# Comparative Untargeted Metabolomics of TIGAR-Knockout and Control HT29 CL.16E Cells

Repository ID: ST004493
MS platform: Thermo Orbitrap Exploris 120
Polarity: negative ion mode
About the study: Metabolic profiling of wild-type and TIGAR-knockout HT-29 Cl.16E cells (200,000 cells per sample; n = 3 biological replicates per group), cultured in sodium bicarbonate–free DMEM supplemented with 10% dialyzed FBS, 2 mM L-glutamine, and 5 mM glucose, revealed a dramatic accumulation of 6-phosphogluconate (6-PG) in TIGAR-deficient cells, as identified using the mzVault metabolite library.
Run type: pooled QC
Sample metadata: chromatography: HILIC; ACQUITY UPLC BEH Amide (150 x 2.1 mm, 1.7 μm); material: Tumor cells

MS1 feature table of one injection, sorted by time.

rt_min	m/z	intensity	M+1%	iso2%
1.73	111.031	1.4e5	-	-
1.74	109.942	4.6e5	-	-
1.74	72.993	1.9e5	4	-
1.74	119.947	1.2e5	-	-
1.75	98.025	8.2e4	-	-
1.76	72.993	2.1e5	-	-
1.76	112.999	1.1e5	-	-
1.77	124.972	2.1e5	-	-
1.77	89.024	9.8e4	-	-
1.77	105.989	8.5e4	-	-
1.77	133.992	8.0e4	-	-
1.78	109.942	5.0e5	-	-
1.78	79.957	3.0e5	-	-
1.78	123.902	1.5e5	-	-
1.78	135.895	1.5e5	-	-
1.78	85.004	1.2e5	-	-
1.78	90.010	9.8e4	-	-
1.78	111.020	8.8e4	-	-
1.79	126.905	1.2e5	-	-
1.79	96.922	5.0e5	-	-
1.79	95.976	1.3e5	-	-
1.79	104.013	7.9e4	-	-
1.80	112.015	3.3e5	-	-
1.80	136.026	1.6e5	-	-
1.80	109.942	5.4e5	-	-
1.81	72.993	2.1e5	-	-
1.81	89.024	9.5e4	-	-
1.81	136.892	3.8e5	-	-
1.81	76.970	1.7e5	-	-
1.81	133.992	7.9e4	-	-
1.82	98.967	6.4e5	-	-
1.83	135.895	1.4e5	-	-
1.83	98.025	9.4e4	-	-
1.84	80.965	1.6e5	-	-
1.84	118.016	1.5e5	-	-
1.84	109.016	1.5e5	-	-
1.84	95.976	1.4e5	-	-
1.84	119.947	1.3e5	-	-
1.85	111.937	2.4e5	-	-
1.85	70.946	2.2e5	-	-
